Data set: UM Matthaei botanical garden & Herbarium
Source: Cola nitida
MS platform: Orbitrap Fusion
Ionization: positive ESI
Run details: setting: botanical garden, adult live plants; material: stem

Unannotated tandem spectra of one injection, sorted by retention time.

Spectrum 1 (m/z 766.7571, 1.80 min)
<peak_mz>64.9214 122.9244 174.9389 190.9118 206.8854 236.9760 242.9245 258.8989 274.8724 326.8847 342.8596 394.8727 410.8473 747.1028</peak_mz>
<I>37 803 36 222 138 34 234 999 674 42 100 131 84 38</I>

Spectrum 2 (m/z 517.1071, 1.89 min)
<peak_mz>137.0585 201.0082 235.0123 243.0178 261.0276 279.0386 291.0374 321.0490 337.2204 337.2566 351.0590 381.0706 399.0797 457.0828 481.0854 499.0949 514.0486 517.1071</peak_mz>
<I>77 80 84 116 999 473 179 595 139 112 151 189 166 66 206 132 74 103</I>

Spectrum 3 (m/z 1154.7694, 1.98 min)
<peak_mz>163.0386 245.0441 247.0598 271.0596 275.0545 287.0543 289.0703 291.0857 301.0699 397.0917 407.0755 409.0908 425.0854 427.1012 437.0864 451.1002 577.1331 579.1478</peak_mz>
<I>393 499 999 451 452 421 957 263 282 207 890 774 458 272 303 245 402 414</I>

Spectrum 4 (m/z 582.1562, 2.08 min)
<peak_mz>123.0443 127.0389 128.0423 129.0431 139.0387 140.0423 163.0388 164.0420 271.0596 272.0627 273.0656 276.0586 277.0600 288.0580 289.0618 290.0674 411.0980 412.0985</peak_mz>
<I>204 999 430 251 397 138 284 141 141 130 168 195 132 150 194 158 154 218</I>

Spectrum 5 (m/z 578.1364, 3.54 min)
<peak_mz>123.0441 124.0480 127.0388 135.0440 139.0388 140.0427 163.0388 164.0421 245.0450 247.0599 248.0625 271.0600 272.0621 287.0552 380.0860 408.0794 410.0947 426.0861</peak_mz>
<I>999 247 391 614 769 258 809 270 251 679 561 366 277 308 259 586 859 406</I>

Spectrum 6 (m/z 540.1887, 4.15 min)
<peak_mz>93.0336 121.0654 125.0599 149.0594 153.0907 177.0542 181.0857 209.0805 223.0422 324.9252 337.1931 337.2255 535.2118</peak_mz>
<I>46 32 43 151 75 246 236 999 44 21 35 33 21</I>

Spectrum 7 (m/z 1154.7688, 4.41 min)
<peak_mz>163.0384 245.0441 247.0598 271.0600 275.0545 287.0551 289.0699 291.0857 301.0703 397.0906 407.0747 409.0904 425.0851 427.1004 437.0870 451.1009 577.1363 579.1485</peak_mz>
<I>448 539 911 552 429 467 886 307 261 199 999 716 342 310 299 219 379 494</I>

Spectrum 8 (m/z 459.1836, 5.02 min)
<peak_mz>211.1294 227.0509 373.1825 415.1928 459.1778</peak_mz>
<I>51 14 114 736 999</I>

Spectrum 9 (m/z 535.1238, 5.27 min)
<peak_mz>137.0771 304.9962 305.0298 307.0466 316.9537 337.2263 337.2684 337.2817 456.9902 535.1252</peak_mz>
<I>37 74 999 68 42 106 50 54 44 260</I>

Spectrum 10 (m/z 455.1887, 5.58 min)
<peak_mz>70.9266 79.9486 93.9971 106.9613 245.0610 289.0528 297.8688 337.2139 337.2534 363.7906 411.1977 455.1826</peak_mz>
<I>38 31 32 41 55 164 45 82 126 46 367 999</I>

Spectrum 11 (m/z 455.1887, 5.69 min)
<peak_mz>95.0710 145.0880 287.0369 325.9795 369.1866 411.1978 455.1862</peak_mz>
<I>47 44 112 50 70 374 999</I>

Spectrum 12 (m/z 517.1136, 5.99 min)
<peak_mz>53.9582 82.8702 94.0981 221.1309 234.0114 256.8511 337.2589 337.2966 337.3546 355.0603 517.1127</peak_mz>
<I>53 49 53 62 61 58 102 188 67 999 704</I>
